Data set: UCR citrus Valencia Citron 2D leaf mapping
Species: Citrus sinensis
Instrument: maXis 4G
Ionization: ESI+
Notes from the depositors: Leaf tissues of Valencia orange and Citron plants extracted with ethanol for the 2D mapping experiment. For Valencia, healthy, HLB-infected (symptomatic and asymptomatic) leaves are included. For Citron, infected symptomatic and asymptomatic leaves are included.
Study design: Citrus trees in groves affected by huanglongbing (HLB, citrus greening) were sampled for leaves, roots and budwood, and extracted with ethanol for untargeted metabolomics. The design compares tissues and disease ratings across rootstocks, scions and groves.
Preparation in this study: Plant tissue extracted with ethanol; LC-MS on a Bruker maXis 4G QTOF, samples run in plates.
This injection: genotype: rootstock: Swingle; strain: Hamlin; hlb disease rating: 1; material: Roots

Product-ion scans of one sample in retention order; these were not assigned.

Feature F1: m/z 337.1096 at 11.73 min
162.908 / 69, 168.062 / 144, 179.201 / 69, 189.163 / 98, 195.064 / 133, 280.847 / 121, 281.083 / 139, 308.854 / 127, 311.876 / 196, 330.782 / 121,
337.106 / 999

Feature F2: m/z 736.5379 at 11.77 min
148.966 / 49, 181.091 / 30, 184.075 / 49, 184.888 / 33, 185.035 / 30, 201.165 / 39, 202.086 / 51, 221.109 / 43, 230.097 / 33, 237.144 / 30,
239.232 / 42, 270.285 / 34, 281.022 / 36, 298.318 / 45, 303.251 / 31, 329.104 / 39, 474.444 / 37, 480.974 / 33, 500.380 / 34, 502.673 / 34,
528.769 / 43, 549.491 / 34, 550.667 / 39, 565.122 / 46, 598.698 / 37, 612.117 / 36, 627.516 / 37, 672.048 / 31, 684.947 / 51, 703.707 / 42,
720.584 / 39, 732.526 / 31, 733.541 / 52, 734.549 / 97, 734.607 / 66, 736.537 / 999

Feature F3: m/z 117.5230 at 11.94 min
76.928 / 500, 94.943 / 999

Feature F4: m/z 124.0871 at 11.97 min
123.054 / 9, 123.092 / 102, 123.964 / 5, 124.087 / 999

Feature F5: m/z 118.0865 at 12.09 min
76.931 / 61, 98.946 / 41, 118.088 / 999

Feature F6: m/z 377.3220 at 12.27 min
81.077 / 53, 82.075 / 64, 83.091 / 117, 107.967 / 71, 119.090 / 68, 166.934 / 75, 179.181 / 75, 181.097 / 75, 184.036 / 82, 185.125 / 100,
203.035 / 171, 205.036 / 57, 224.148 / 92, 224.174 / 78, 234.070 / 46, 236.955 / 64, 237.161 / 146, 251.185 / 206, 253.208 / 60, 293.231 / 107,
294.239 / 53, 303.898 / 100, 307.875 / 82, 310.964 / 135, 311.131 / 64, 313.142 / 89, 329.897 / 50, 331.378 / 68, 332.810 / 71, 336.998 / 68,
344.742 / 78, 354.912 / 78, 356.817 / 64, 375.234 / 64, 375.277 / 71, 377.325 / 999

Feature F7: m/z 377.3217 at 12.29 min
83.083 / 98, 90.974 / 69, 123.117 / 94, 125.130 / 69, 134.102 / 86, 145.103 / 77, 165.074 / 126, 183.114 / 188, 184.053 / 82, 197.115 / 90,
199.147 / 106, 216.156 / 102, 218.922 / 65, 225.161 / 147, 251.066 / 118, 251.181 / 135, 253.193 / 90, 270.847 / 184, 274.799 / 98, 295.253 / 122,
299.905 / 69, 308.959 / 122, 311.879 / 130, 313.145 / 98, 321.256 / 73, 329.900 / 118, 334.035 / 73, 335.104 / 57, 336.895 / 45, 375.171 / 102,
377.325 / 999

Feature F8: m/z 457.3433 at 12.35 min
81.069 / 81, 98.981 / 152, 99.987 / 100, 115.967 / 109, 175.998 / 76, 189.013 / 185, 190.912 / 185, 208.902 / 138, 211.083 / 100, 213.056 / 76,
230.094 / 95, 231.961 / 124, 233.088 / 285, 233.902 / 100, 243.886 / 62, 274.113 / 86, 284.937 / 138, 286.850 / 81, 290.837 / 62, 291.105 / 143,
304.895 / 95, 323.090 / 90, 334.870 / 162, 347.175 / 119, 347.884 / 157, 364.236 / 71, 387.129 / 95, 392.781 / 190, 394.749 / 157, 409.808 / 52,
412.912 / 86, 415.180 / 138, 422.790 / 109, 435.930 / 86, 442.730 / 52, 457.347 / 999

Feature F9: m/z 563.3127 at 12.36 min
123.116 / 37, 132.987 / 51, 158.965 / 51, 178.874 / 40, 218.876 / 42, 227.815 / 39, 250.159 / 37, 276.851 / 49, 278.856 / 40, 281.263 / 39,
282.281 / 82, 285.805 / 35, 299.303 / 107, 310.305 / 37, 326.947 / 39, 327.319 / 45, 335.117 / 40, 337.102 / 86, 342.832 / 40, 364.081 / 40,
367.977 / 47, 380.091 / 45, 403.188 / 359, 404.193 / 91, 424.848 / 45, 435.738 / 44, 444.223 / 37, 445.224 / 47, 453.786 / 37, 473.262 / 49,
492.719 / 45, 501.734 / 39, 514.736 / 52, 516.665 / 42, 561.481 / 39, 563.314 / 999

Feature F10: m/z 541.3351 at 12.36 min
169.065 / 30, 172.114 / 32, 182.894 / 33, 191.039 / 40, 197.098 / 30, 201.056 / 37, 218.095 / 36, 226.067 / 37, 232.095 / 32, 240.919 / 58,
241.087 / 33, 252.114 / 34, 269.090 / 38, 273.155 / 37, 283.162 / 44, 285.823 / 50, 297.115 / 56, 297.152 / 57, 298.123 / 52, 298.169 / 36,
324.161 / 40, 325.146 / 109, 327.157 / 33, 339.163 / 162, 381.152 / 68, 381.207 / 999, 382.213 / 272, 383.206 / 65, 394.830 / 34, 395.045 / 38,
484.387 / 33, 499.856 / 33, 520.484 / 86, 538.287 / 33, 539.337 / 45, 541.333 / 659

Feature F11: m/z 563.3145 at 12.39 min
75.904 / 119, 91.075 / 80, 123.115 / 98, 137.119 / 87, 140.070 / 91, 158.962 / 80, 186.140 / 80, 197.077 / 77, 203.125 / 115, 226.112 / 66,
255.137 / 80, 263.079 / 87, 279.135 / 66, 281.192 / 70, 282.276 / 77, 298.909 / 66, 338.100 / 122, 390.790 / 70, 403.190 / 245, 404.207 / 112,
421.197 / 70, 430.989 / 115, 437.803 / 73, 516.749 / 87, 519.242 / 66, 528.877 / 94, 532.646 / 91, 545.470 / 94, 546.009 / 73, 550.485 / 91,
555.673 / 66, 560.314 / 80, 560.540 / 87, 561.141 / 143, 561.314 / 129, 563.315 / 999

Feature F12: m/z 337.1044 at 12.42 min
80.947 / 102, 155.148 / 80, 158.967 / 68, 191.906 / 76, 200.052 / 76, 203.862 / 119, 214.861 / 114, 236.079 / 89, 236.871 / 76, 247.918 / 47,
280.875 / 140, 288.874 / 93, 296.863 / 68, 307.871 / 59, 312.866 / 161, 319.243 / 110, 331.892 / 110, 334.961 / 80, 335.213 / 97, 337.107 / 999

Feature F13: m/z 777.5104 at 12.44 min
123.119 / 38, 139.073 / 34, 148.975 / 45, 184.080 / 50, 194.098 / 39, 234.122 / 43, 237.181 / 35, 250.160 / 66, 252.176 / 35, 284.819 / 34,
322.320 / 40, 335.268 / 51, 337.269 / 47, 355.265 / 67, 382.163 / 38, 407.160 / 38, 452.044 / 38, 456.254 / 45, 476.346 / 35, 518.494 / 36,
531.626 / 35, 573.484 / 58, 584.689 / 35, 597.574 / 39, 609.093 / 45, 657.594 / 42, 706.487 / 36, 741.495 / 58, 756.499 / 35, 759.499 / 153,
760.499 / 122, 761.515 / 38, 773.501 / 97, 774.543 / 81, 775.501 / 38, 777.513 / 999

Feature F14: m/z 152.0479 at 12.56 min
111.020 / 74, 124.090 / 78, 134.068 / 45, 136.088 / 87, 138.078 / 111, 152.047 / 999

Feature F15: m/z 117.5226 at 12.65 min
94.944 / 799, 100.039 / 999

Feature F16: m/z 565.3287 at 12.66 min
95.086 / 25, 100.080 / 21, 158.967 / 37, 162.901 / 24, 163.003 / 21, 173.027 / 24, 184.894 / 27, 185.064 / 21, 190.900 / 29, 211.935 / 35,
238.892 / 20, 247.022 / 31, 263.234 / 17, 282.278 / 44, 299.304 / 20, 299.858 / 18, 310.316 / 101, 311.328 / 31, 339.104 / 29, 342.781 / 37,
353.795 / 23, 355.009 / 18, 392.748 / 22, 397.176 / 23, 411.048 / 25, 437.337 / 23, 440.213 / 22, 446.049 / 17, 446.770 / 27, 460.679 / 30,
481.199 / 18, 503.755 / 20, 562.560 / 32, 563.322 / 40, 563.487 / 40, 565.330 / 999

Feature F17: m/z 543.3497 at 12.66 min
125.057 / 78, 165.161 / 65, 189.127 / 72, 199.111 / 78, 202.023 / 72, 215.072 / 87, 230.090 / 78, 240.880 / 65, 242.898 / 75, 243.142 / 75,
245.121 / 237, 252.264 / 62, 264.272 / 87, 279.188 / 128, 283.095 / 215, 297.118 / 72, 303.209 / 68, 313.147 / 146, 323.164 / 68, 325.153 / 93,
351.171 / 65, 353.214 / 62, 364.824 / 112, 365.201 / 62, 366.178 / 68, 380.188 / 62, 381.098 / 62, 381.209 / 999, 382.211 / 476, 384.771 / 68,
391.241 / 87, 523.494 / 68, 540.149 / 68, 540.547 / 87, 540.751 / 90, 543.351 / 974

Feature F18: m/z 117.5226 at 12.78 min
75.946 / 514, 76.932 / 485, 94.940 / 999, 104.937 / 599, 112.957 / 657

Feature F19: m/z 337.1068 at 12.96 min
167.075 / 133, 177.165 / 82, 254.873 / 78, 255.140 / 98, 292.869 / 86, 319.188 / 94, 331.889 / 55, 335.266 / 133, 337.105 / 999

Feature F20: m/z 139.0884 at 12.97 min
115.966 / 545, 116.974 / 999, 118.960 / 817, 123.071 / 727, 126.968 / 862

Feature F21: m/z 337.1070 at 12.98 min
140.035 / 143, 153.128 / 76, 167.916 / 80, 171.878 / 92, 200.069 / 76, 276.124 / 67, 290.859 / 76, 311.977 / 88, 334.901 / 67, 337.109 / 999

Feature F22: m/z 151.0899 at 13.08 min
83.060 / 260, 124.090 / 106, 132.102 / 75, 133.075 / 67, 134.077 / 79, 135.059 / 47, 136.065 / 110, 138.913 / 83, 151.088 / 999

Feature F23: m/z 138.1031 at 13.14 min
80.947 / 74, 93.074 / 95, 94.063 / 74, 96.056 / 58, 115.967 / 66, 122.068 / 82, 122.081 / 82, 138.105 / 999

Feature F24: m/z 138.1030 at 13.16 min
97.080 / 134, 116.975 / 65, 118.971 / 130, 120.003 / 46, 133.974 / 126, 138.105 / 999

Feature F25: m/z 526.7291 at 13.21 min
117.962 / 82, 137.037 / 102, 162.912 / 70, 164.922 / 94, 184.889 / 70, 188.908 / 184, 190.904 / 999, 191.881 / 86, 192.899 / 115, 208.916 / 184,
209.914 / 143, 239.100 / 115, 244.848 / 78, 250.180 / 135, 257.224 / 106, 265.895 / 82, 281.074 / 82, 306.902 / 78, 310.107 / 102, 320.866 / 82,
342.775 / 98, 343.772 / 90, 343.841 / 82, 345.794 / 82, 357.136 / 90, 374.884 / 86, 377.010 / 127, 377.157 / 82, 377.780 / 82, 388.862 / 90,
442.817 / 78, 446.700 / 119, 448.145 / 82, 483.840 / 106, 506.485 / 78, 509.409 / 123

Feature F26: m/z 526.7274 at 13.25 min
80.950 / 176, 107.965 / 137, 132.985 / 157, 150.936 / 137, 166.174 / 132, 181.063 / 108, 188.906 / 118, 190.858 / 132, 190.902 / 999, 191.863 / 122,
191.904 / 309, 192.904 / 196, 208.910 / 137, 209.910 / 137, 261.106 / 108, 262.127 / 166, 282.076 / 122, 289.024 / 113, 290.103 / 166, 302.816 / 98,
310.886 / 127, 339.153 / 103, 358.042 / 122, 358.825 / 137, 358.889 / 162, 392.728 / 113, 401.123 / 171, 434.833 / 122, 460.753 / 186, 461.914 / 196,
498.887 / 122, 506.475 / 98, 510.330 / 108, 523.613 / 98, 524.595 / 137, 524.627 / 122

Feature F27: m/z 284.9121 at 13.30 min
80.948 / 170, 90.977 / 95, 116.071 / 103, 116.975 / 103, 118.966 / 75, 140.938 / 111, 186.074 / 75, 216.931 / 103, 217.889 / 135, 222.866 / 115,
228.901 / 123, 230.890 / 75, 231.909 / 103, 233.900 / 127, 238.881 / 87, 238.966 / 151, 240.873 / 87, 241.249 / 87, 243.882 / 159, 245.879 / 246,
251.911 / 250, 256.887 / 103, 257.165 / 107, 260.129 / 83, 261.835 / 139, 261.897 / 999, 262.898 / 230, 263.899 / 238, 265.249 / 95, 266.153 / 139,
269.932 / 190, 279.909 / 916, 281.904 / 159, 283.128 / 75, 283.186 / 178, 284.912 / 127

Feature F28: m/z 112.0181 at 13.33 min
75.936 / 70, 78.999 / 132, 83.996 / 109, 84.995 / 60, 88.007 / 324, 89.004 / 134, 91.914 / 47, 97.010 / 824, 98.008 / 614, 98.115 / 40,
100.015 / 104, 100.998 / 68, 106.014 / 999, 107.012 / 443, 108.012 / 53, 108.050 / 40, 109.019 / 390

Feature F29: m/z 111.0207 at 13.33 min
78.999 / 107, 82.941 / 61, 88.002 / 417, 89.002 / 268, 93.045 / 100, 97.008 / 999, 98.008 / 429, 100.015 / 130, 106.015 / 873, 107.014 / 126,
109.021 / 207

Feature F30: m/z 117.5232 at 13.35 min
85.038 / 812, 94.943 / 999

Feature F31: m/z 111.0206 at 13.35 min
83.999 / 117, 88.004 / 424, 95.923 / 48, 96.011 / 90, 97.010 / 999, 98.008 / 262, 98.092 / 117, 100.014 / 307, 100.896 / 121, 101.947 / 72,
106.016 / 840, 107.017 / 313, 109.020 / 717

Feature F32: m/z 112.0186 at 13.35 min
88.004 / 182, 89.003 / 141, 90.003 / 39, 97.010 / 999, 98.007 / 483, 99.987 / 44, 106.016 / 353, 107.014 / 175, 109.017 / 203, 110.004 / 31

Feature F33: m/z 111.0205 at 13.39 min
79.002 / 94, 88.005 / 192, 94.063 / 74, 97.009 / 999, 97.991 / 65, 98.009 / 216, 100.010 / 168, 101.000 / 77, 106.014 / 699, 107.009 / 98,
109.020 / 195

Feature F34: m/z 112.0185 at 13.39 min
79.998 / 51, 83.054 / 44, 88.004 / 351, 89.002 / 140, 93.998 / 39, 97.009 / 999, 97.117 / 42, 98.009 / 230, 106.015 / 577, 107.013 / 192,
109.020 / 175, 110.016 / 146, 112.020 / 56

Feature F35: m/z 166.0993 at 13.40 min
83.062 / 332, 84.041 / 25, 102.971 / 42, 114.029 / 56, 115.960 / 52, 124.087 / 219, 124.913 / 54, 125.080 / 88, 125.972 / 42, 133.977 / 54,
139.099 / 46, 143.035 / 54, 148.094 / 46, 149.074 / 54, 166.098 / 999

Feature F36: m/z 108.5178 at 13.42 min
99.515 / 588, 108.516 / 999

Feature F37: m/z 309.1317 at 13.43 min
90.969 / 42, 140.907 / 120, 148.087 / 92, 158.077 / 78, 158.965 / 42, 184.895 / 92, 193.018 / 99, 210.923 / 56, 251.070 / 85, 258.122 / 71,
304.105 / 99, 307.090 / 131, 307.125 / 42, 307.151 / 56, 307.179 / 78, 309.131 / 999

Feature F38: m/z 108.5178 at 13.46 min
83.061 / 892, 87.005 / 892, 92.982 / 856, 97.012 / 999

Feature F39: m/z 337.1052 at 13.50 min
80.946 / 72, 82.948 / 47, 138.135 / 90, 170.964 / 98, 194.152 / 72, 249.054 / 76, 254.984 / 83, 293.102 / 80, 298.173 / 62, 298.975 / 127,
299.122 / 119, 317.136 / 76, 335.182 / 62, 335.211 / 152, 337.106 / 999

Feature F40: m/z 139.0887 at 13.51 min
110.069 / 713, 110.095 / 457, 112.109 / 599, 121.094 / 970, 122.064 / 999, 136.096 / 599
